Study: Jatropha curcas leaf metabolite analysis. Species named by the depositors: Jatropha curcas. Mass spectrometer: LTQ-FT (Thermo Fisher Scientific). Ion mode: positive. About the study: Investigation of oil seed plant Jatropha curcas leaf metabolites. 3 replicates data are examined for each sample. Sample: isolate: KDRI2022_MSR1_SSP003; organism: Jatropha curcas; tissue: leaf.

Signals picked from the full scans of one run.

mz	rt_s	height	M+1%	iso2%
359.757	1996	5.2e3	-	-
359.752	1996	5.0e3	-	-
463.213	1996	4.8e3	-	-
463.203	1996	4.5e3	-	-
251.605	1996	4.3e3	-	-
607.241	1996	4.3e3	-	-
539.631	1996	4.3e3	-	-
324.207	1996	3.7e3	-	-
503.193	1998	1.1e4	24	-
565.181	1998	9.1e3	-	-
485.200	1998	4.0e3	-	-
359.734	1998	3.5e3	-	-
445.207	1999	1.2e4	-	-
498.238	1999	1.1e4	-	-
377.047	1999	2.7e3	-	-
236.184	2001	1.8e4	-	-
304.634	2001	9.5e3	-	-
381.036	2004	1.2e4	-	-
405.208	2004	8.3e3	28	-
249.206	2004	8.2e3	-	-
208.039	2004	7.3e3	-	-
379.044	2004	2.9e3	-	-
271.189	2006	2.0e4	23	-
305.140	2006	3.2e3	-	-
229.141	2006	2.9e3	-	-
601.144	2007	9.7e3	-	-
271.055	2007	3.0e3	-	-
289.588	2009	1.7e4	32	-
289.584	2009	1.5e4	47	-
271.060	2009	1.2e4	-	-
658.145	2009	9.9e3	-	-
674.117	2009	7.2e3	-	-
1195.282	2009	6.6e3	-	-
290.081	2009	6.1e3	-	-
405.196	2009	5.9e3	66	-
309.004	2009	5.6e3	30	-
405.459	2009	5.4e3	-	-
704.117	2009	5.4e3	-	-
269.809	2009	4.4e3	-	-
203.096	2009	3.6e3	-	-
601.129	2010	2.0e4	24	-
598.145	2010	1.8e4	68	-
663.124	2010	1.3e4	-	-
1187.446	2010	9.3e3	64	-
289.576	2010	9.1e3	-	-
289.591	2010	7.3e3	-	-
266.233	2010	5.5e3	-	-
685.106	2010	4.6e3	-	-
578.668	2010	3.8e3	-	-
290.085	2010	3.2e3	-	-
304.641	2014	1.1e4	-	-
311.001	2014	4.9e3	-	-
236.184	2015	1.8e4	-	-
298.189	2015	2.8e3	-	-
832.398	2015	2.6e3	-	-
613.212	2017	3.0e3	-	-
1124.649	2018	1.1e4	-	-
539.546	2018	5.7e3	-	-
553.930	2020	5.3e3	-	-
579.271	2020	3.5e3	-	-
551.352	2022	4.5e3	-	-
266.233	2023	4.9e3	-	-
415.197	2023	4.5e3	-	-
470.357	2025	1.0e4	-	-
304.634	2025	1.0e4	-	-
305.142	2025	6.8e3	-	-
405.196	2025	6.7e3	-	-
405.449	2025	5.3e3	-	-
626.279	2025	4.4e3	-	-
612.290	2025	3.7e3	-	-
553.588	2025	2.8e3	-	-
236.184	2027	1.9e4	-	-
821.390	2027	4.6e3	-	-
701.300	2027	4.5e3	-	-
272.191	2027	3.5e3	-	-
812.420	2028	6.3e3	-	-
696.344	2028	4.1e3	-	-
203.096	2028	2.9e3	-	-
311.996	2030	1.2e4	-	-
304.641	2030	1.2e4	-	-
415.448	2030	7.8e3	-	-
817.974	2030	2.6e3	-	-
271.189	2032	2.1e4	-	-
405.208	2032	7.4e3	33	-
631.263	2032	3.6e3	-	-
298.189	2032	3.2e3	-	-
373.222	2033	4.8e3	-	-
395.204	2033	4.1e3	-	-
376.047	2033	3.0e3	-	-
822.395	2033	2.6e3	-	-
304.634	2035	8.2e3	-	-
812.402	2035	2.8e3	-	-
817.990	2037	7.4e3	-	-
821.864	2038	3.7e3	-	-
249.206	2040	8.6e3	-	-
405.196	2040	7.7e3	-	-
305.136	2040	7.3e3	-	-
382.029	2040	6.9e3	-	-
405.207	2040	6.6e3	-	-
405.459	2040	6.3e3	-	-
818.968	2040	4.8e3	-	-
819.987	2040	4.7e3	-	-
812.976	2040	4.2e3	-	-
539.597	2040	4.1e3	-	-
272.191	2040	4.1e3	-	-
611.278	2040	3.7e3	-	-
296.971	2040	3.3e3	-	-
203.096	2040	2.8e3	-	-
541.281	2042	6.4e3	-	-
832.900	2042	2.8e3	-	-
415.449	2043	4.5e3	-	-
391.284	2043	3.2e3	-	-
608.775	2043	2.9e3	-	-
607.256	2045	3.0e3	-	-
749.358	2047	9.4e3	37	-
744.402	2047	4.8e3	-	-
601.254	2048	2.0e4	30	-
381.036	2048	1.1e4	-	-
812.992	2048	9.0e3	-	-
820.980	2050	5.0e3	-	-
311.995	2052	1.5e4	-	-
307.994	2052	1.5e4	-	-
818.984	2052	1.3e4	-	-
304.641	2052	1.2e4	-	-
816.970	2052	8.8e3	-	-
304.634	2052	8.4e3	-	-
309.995	2052	7.8e3	-	-
816.942	2052	6.0e3	40	-
814.945	2052	5.9e3	-	-
814.973	2052	5.8e3	-	-
818.915	2052	4.6e3	-	-
311.988	2052	4.4e3	-	-
311.001	2052	3.9e3	-	-
613.212	2052	2.8e3	-	-
610.187	2052	2.7e3	-	-
553.596	2055	1.6e4	-	-
235.183	2055	1.3e4	-	-
309.004	2055	6.1e3	-	-
609.304	2055	3.9e3	-	-
535.235	2055	3.4e3	-	-
376.022	2055	3.1e3	-	-
811.443	2055	2.8e3	-	-
492.339	2057	2.8e3	-	-
229.141	2058	3.8e3	-	-
812.949	2058	2.9e3	-	-
271.189	2060	1.9e4	-	-
236.185	2060	1.3e4	-	-
503.210	2060	1.0e4	-	-
498.255	2060	8.9e3	-	-
405.709	2060	2.7e3	-	-
491.336	2062	6.5e3	-	-
405.208	2065	7.0e3	-	-
308.004	2065	2.9e3	-	-
449.108	2067	2.0e4	23	-
249.206	2067	1.0e4	-	-
1192.518	2067	8.9e3	54	-
304.634	2067	8.1e3	-	-
382.029	2067	5.6e3	-	-
530.281	2067	4.8e3	-	-
818.414	2067	4.3e3	-	-
821.391	2067	4.2e3	-	-
812.408	2067	3.6e3	-	-
449.094	2067	2.8e3	-	-
433.100	2068	5.2e3	-	-
433.109	2068	5.1e3	-	-
359.749	2068	4.3e3	-	-
813.995	2068	4.1e3	-	-
359.756	2070	5.3e3	-	-
405.196	2072	6.2e3	-	-
405.459	2073	5.7e3	-	-
812.421	2073	5.1e3	-	-
311.001	2075	5.3e3	-	-
203.096	2075	3.0e3	-	-
304.641	2077	1.2e4	-	-
381.036	2077	1.0e4	-	-
266.233	2077	6.4e3	-	-
405.196	2077	5.9e3	-	-
229.141	2077	3.0e3	-	-
415.449	2078	5.4e3	-	-
405.710	2082	3.2e3	-	-
470.357	2084	9.3e3	-	-
405.459	2084	6.8e3	-	-
1209.515	2084	6.5e3	-	-
539.598	2084	5.3e3	-	-
633.263	2084	4.5e3	-	-
324.207	2084	3.3e3	-	-
271.189	2086	1.8e4	-	-
405.447	2086	5.9e3	-	-
405.207	2088	7.5e3	-	-
305.136	2088	7.0e3	-	-
1014.470	2088	6.5e3	-	-
1176.486	2088	5.8e3	-	-
415.198	2088	5.7e3	-	-
553.931	2088	5.4e3	-	-
812.419	2088	4.2e3	-	-
405.698	2088	2.9e3	-	-
593.256	2088	2.8e3	-	-
628.318	2090	1.7e4	29	-
593.281	2090	1.5e4	39	-
575.270	2090	1.3e4	-	-
